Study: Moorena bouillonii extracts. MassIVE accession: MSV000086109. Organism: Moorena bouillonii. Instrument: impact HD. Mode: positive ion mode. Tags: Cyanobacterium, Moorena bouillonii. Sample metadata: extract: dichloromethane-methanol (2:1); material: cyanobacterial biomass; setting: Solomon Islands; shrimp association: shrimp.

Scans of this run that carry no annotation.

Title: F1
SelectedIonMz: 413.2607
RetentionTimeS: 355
mz: [413.258, 301.128, 188.997, 302.131, 170.985, 109.072, 83.053, 163.126, 189.998]
relInt: [999, 755, 408, 171, 126, 52, 40, 40, 40]

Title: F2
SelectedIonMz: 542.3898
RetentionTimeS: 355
mz: [173.133, 115.085, 117.065, 371.232, 231.178, 369.252, 429.277, 174.137, 311.207, 80.999, 539.362, 233.159, 387.266, 487.325, 503.346, 485.339, 427.297, 175.113, 313.189, 445.310, 101.067, 540.363]
relInt: [999, 505, 321, 220, 176, 175, 163, 132, 129, 121, 100, 95, 94, 87, 81, 76, 72, 71, 66, 63, 59, 50]

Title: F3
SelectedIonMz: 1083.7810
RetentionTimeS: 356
mz: [1083.781, 693.458, 173.133, 694.456, 115.083]
relInt: [999, 19, 16, 8, 6]

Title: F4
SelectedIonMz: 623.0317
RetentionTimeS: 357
mz: [623.032, 540.004, 477.986, 558.015, 475.990, 393.964, 455.982, 413.972, 415.966, 541.007, 331.944, 351.951, 289.931, 457.979, 290.916, 478.980, 353.947, 333.941, 125.966]
relInt: [999, 874, 308, 269, 194, 176, 176, 117, 111, 94, 92, 61, 52, 43, 41, 40, 39, 37, 37]

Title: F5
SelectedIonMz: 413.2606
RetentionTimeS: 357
mz: [413.260, 301.130, 188.995, 170.985, 302.134, 119.058, 189.999, 114.010, 394.302]
relInt: [999, 631, 269, 130, 125, 47, 37, 25, 21]

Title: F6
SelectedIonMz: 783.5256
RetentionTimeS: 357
mz: [781.510, 783.525, 709.452, 681.421, 710.456, 495.291, 527.281, 497.306, 682.422, 393.291, 765.513, 413.260, 711.456, 569.329, 453.207, 496.291, 498.309]
relInt: [999, 423, 410, 245, 174, 111, 107, 96, 94, 86, 71, 68, 44, 35, 35, 35, 30]

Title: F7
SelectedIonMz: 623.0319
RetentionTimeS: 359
mz: [623.031, 540.003, 477.985, 558.015, 475.990, 393.963, 455.984, 415.967, 331.945, 541.007, 413.972, 289.931, 351.952, 457.980, 287.936, 290.916, 559.017]
relInt: [999, 820, 330, 277, 194, 177, 171, 132, 100, 91, 87, 59, 59, 53, 39, 38, 37]

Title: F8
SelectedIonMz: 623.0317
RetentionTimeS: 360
mz: [623.032, 540.004, 477.986, 558.016, 393.965, 475.990, 455.983, 413.972, 415.968, 541.007, 331.944, 351.952, 289.931, 457.980, 287.936, 353.946, 269.925, 395.961, 478.985, 329.948, 333.940, 311.936]
relInt: [999, 832, 303, 276, 198, 190, 177, 121, 106, 92, 89, 74, 56, 52, 50, 46, 43, 42, 40, 39, 39, 35]

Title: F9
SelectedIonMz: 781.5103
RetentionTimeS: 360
mz: [781.510, 681.422, 495.290, 527.278, 778.518, 682.421, 779.520, 497.303, 313.264, 496.294, 309.196, 311.247, 709.445, 777.514, 528.277, 765.519, 473.309, 509.313, 683.425, 569.328, 314.262, 309.233]
relInt: [999, 140, 97, 74, 67, 57, 49, 37, 31, 27, 24, 24, 21, 17, 15, 14, 10, 10, 10, 9, 9, 9]

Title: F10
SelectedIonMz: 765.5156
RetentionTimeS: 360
mz: [765.516, 509.270, 497.306, 495.290, 511.281, 291.183, 510.272, 763.499, 313.261, 498.309, 762.700, 467.368, 311.249, 95.055, 251.185, 639.282, 762.517, 239.216, 763.569, 123.015, 496.292, 603.475]
relInt: [999, 80, 53, 35, 33, 33, 32, 31, 23, 16, 15, 13, 12, 10, 9, 9, 9, 7, 7, 7, 7, 7]

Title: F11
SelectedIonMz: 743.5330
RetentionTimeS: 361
mz: [563.465, 313.264, 325.228, 251.186, 564.469, 311.247, 314.267, 740.729, 326.232, 109.073, 223.190, 741.728, 95.056, 327.239, 565.470, 252.189, 233.176, 312.251, 167.122, 123.091, 135.093, 137.110]
relInt: [999, 817, 640, 631, 478, 266, 197, 143, 126, 114, 106, 103, 97, 94, 86, 71, 64, 61, 52, 51, 51, 47]

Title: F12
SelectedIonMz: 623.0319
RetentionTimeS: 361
mz: [623.032, 540.004, 477.985, 558.015, 475.989, 393.964, 455.983, 413.971, 415.966, 331.944, 541.006, 351.951, 289.931, 457.979, 290.917, 373.956, 125.965, 395.962, 269.924, 287.936, 353.947, 311.938]
relInt: [999, 900, 340, 304, 237, 205, 204, 135, 126, 112, 96, 88, 65, 59, 48, 47, 42, 42, 41, 41, 39, 38]

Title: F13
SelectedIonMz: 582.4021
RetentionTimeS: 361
mz: [582.402, 313.265, 251.187, 563.467, 173.131, 325.231, 564.464, 219.158, 579.258, 109.072, 579.466, 314.265, 579.374, 115.084, 491.208, 117.063, 580.458, 579.425, 205.178]
relInt: [999, 37, 21, 20, 17, 16, 11, 10, 10, 9, 9, 7, 6, 6, 6, 6, 6, 5, 5]

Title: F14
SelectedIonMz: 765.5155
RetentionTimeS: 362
mz: [765.516, 509.270, 497.306, 291.181, 763.498, 313.262, 495.290, 510.276, 498.307, 762.704, 251.187, 639.279, 511.283, 311.245, 763.706, 512.282, 467.371, 293.205, 496.295, 312.248, 641.622, 762.569]
relInt: [999, 98, 79, 35, 30, 30, 22, 19, 19, 18, 16, 14, 13, 13, 12, 9, 8, 8, 8, 8, 8, 8]

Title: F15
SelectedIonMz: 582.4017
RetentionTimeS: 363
mz: [582.403, 251.187, 313.263, 173.134, 563.466, 115.084, 325.227, 117.063, 579.459, 564.465, 223.189, 250.204, 95.055]
relInt: [999, 17, 17, 15, 10, 10, 9, 7, 6, 6, 6, 6, 5]

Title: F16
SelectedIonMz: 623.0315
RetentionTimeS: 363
mz: [623.031, 540.004, 477.985, 558.016, 475.989, 393.964, 455.983, 413.970, 331.944, 415.967, 541.008, 289.932, 351.951, 457.979, 478.984]
relInt: [999, 849, 325, 271, 183, 166, 150, 110, 109, 97, 97, 57, 54, 52, 43]

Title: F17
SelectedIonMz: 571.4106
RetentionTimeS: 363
mz: [173.133, 115.085, 117.064, 231.180, 429.276, 371.233, 369.253, 174.137, 233.161, 219.162, 543.385, 185.115, 80.999, 427.301, 311.209, 487.326, 485.341, 268.251, 445.308, 387.269, 175.113, 545.361]
relInt: [999, 656, 394, 242, 178, 173, 134, 130, 118, 103, 87, 86, 84, 81, 79, 77, 75, 72, 72, 71, 71, 68]

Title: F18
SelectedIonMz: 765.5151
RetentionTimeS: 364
mz: [765.515, 497.309, 509.269, 291.183, 763.500, 495.295, 510.284, 498.312, 313.261, 311.250, 763.712, 589.486, 762.713, 511.280, 314.263, 325.227, 609.268, 95.056, 496.286, 762.566, 145.024, 467.372]
relInt: [999, 80, 71, 41, 31, 22, 20, 19, 18, 16, 15, 14, 13, 11, 11, 9, 9, 9, 9, 8, 7, 7]

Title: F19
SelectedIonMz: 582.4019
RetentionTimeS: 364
mz: [582.402, 173.133, 313.263, 115.085, 563.467, 251.185]
relInt: [999, 13, 11, 11, 7, 7]

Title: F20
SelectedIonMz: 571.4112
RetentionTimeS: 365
mz: [173.133, 115.085, 117.064, 231.179, 429.278, 371.234, 80.999, 369.253, 116.089, 174.136, 175.113, 487.325, 311.208, 268.249, 233.161, 387.267, 185.115, 485.339, 543.380, 101.067, 545.363, 561.400]
relInt: [999, 554, 266, 198, 147, 122, 106, 104, 103, 103, 101, 88, 81, 80, 78, 69, 69, 66, 65, 63, 57, 57]

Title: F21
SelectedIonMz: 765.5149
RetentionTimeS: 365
mz: [765.515, 509.270, 497.307, 291.180, 510.273, 763.499, 495.289, 762.706, 313.261, 498.313, 763.701, 511.279, 311.248, 639.284, 762.490, 603.463, 268.252, 292.184, 640.292, 339.284, 761.700, 239.223]
relInt: [999, 91, 88, 33, 30, 28, 26, 24, 16, 16, 16, 14, 13, 10, 9, 9, 8, 7, 7, 7, 7, 6]

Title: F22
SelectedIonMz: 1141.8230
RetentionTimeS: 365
mz: [1141.821, 173.133, 1138.873, 115.086]
relInt: [999, 21, 10, 7]

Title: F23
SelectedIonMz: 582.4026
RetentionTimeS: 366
mz: [582.402, 173.133, 115.084, 219.157]
relInt: [999, 16, 9, 6]

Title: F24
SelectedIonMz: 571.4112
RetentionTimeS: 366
mz: [173.133, 115.084, 117.064, 231.180, 429.276, 371.233, 175.111, 387.263, 80.999, 174.137, 485.342, 369.254, 487.321, 445.308, 427.296, 233.160, 101.066, 311.208, 561.396, 214.138, 99.051, 543.385]
relInt: [999, 557, 384, 222, 192, 186, 124, 116, 115, 113, 100, 98, 97, 87, 86, 83, 79, 76, 67, 65, 63, 59]

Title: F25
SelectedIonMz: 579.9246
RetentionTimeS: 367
mz: [173.133, 115.084, 117.064, 231.179, 563.467, 311.249, 251.185, 250.202, 219.159, 313.263, 577.410, 174.136, 185.113, 121.074, 563.377, 429.275, 564.269, 427.298, 369.253, 175.112, 564.469, 80.998]
relInt: [999, 880, 287, 261, 158, 157, 140, 135, 126, 124, 121, 113, 104, 101, 94, 93, 92, 91, 87, 85, 82, 82]

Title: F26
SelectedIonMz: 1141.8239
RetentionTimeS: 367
mz: [1141.822, 173.132, 115.086, 174.137, 1137.883, 231.183, 1138.897]
relInt: [999, 15, 7, 6, 6, 6, 5]

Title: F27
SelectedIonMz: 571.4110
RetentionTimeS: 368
mz: [173.133, 115.084, 117.064, 429.276, 231.180, 369.253, 175.113, 371.233, 80.999, 311.208, 174.137, 487.321, 268.252, 233.159, 387.265, 485.347, 445.310, 427.298, 543.386, 430.279, 101.067, 185.114]
relInt: [999, 575, 304, 209, 153, 152, 148, 134, 130, 124, 122, 115, 114, 92, 91, 84, 78, 77, 77, 70, 65, 63]

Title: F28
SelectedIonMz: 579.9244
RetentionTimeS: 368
mz: [173.133, 115.084, 231.179, 117.063, 429.274, 214.139, 311.246, 250.204, 233.158, 174.134, 313.264, 371.234, 185.114, 289.226, 290.230, 563.472, 491.202, 311.206, 219.156, 492.210, 564.270]
relInt: [999, 479, 262, 149, 122, 120, 117, 108, 106, 104, 99, 97, 94, 93, 90, 82, 80, 75, 72, 68, 68]

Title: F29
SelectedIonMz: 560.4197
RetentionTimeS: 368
mz: [117.064, 175.113, 173.134, 115.084, 557.587, 353.259, 176.115, 233.158, 115.049, 558.434, 118.068, 557.428, 99.050, 237.206, 441.318, 254.234, 157.100, 427.306, 97.071, 95.056, 101.067, 545.453]
relInt: [999, 544, 397, 330, 256, 224, 127, 120, 110, 110, 106, 102, 94, 87, 86, 79, 78, 70, 66, 66, 65, 65]

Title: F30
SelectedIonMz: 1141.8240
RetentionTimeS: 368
mz: [1141.823, 173.133, 1139.812, 1138.880, 231.177, 174.137, 1137.864]
relInt: [999, 17, 7, 7, 6, 6, 5]
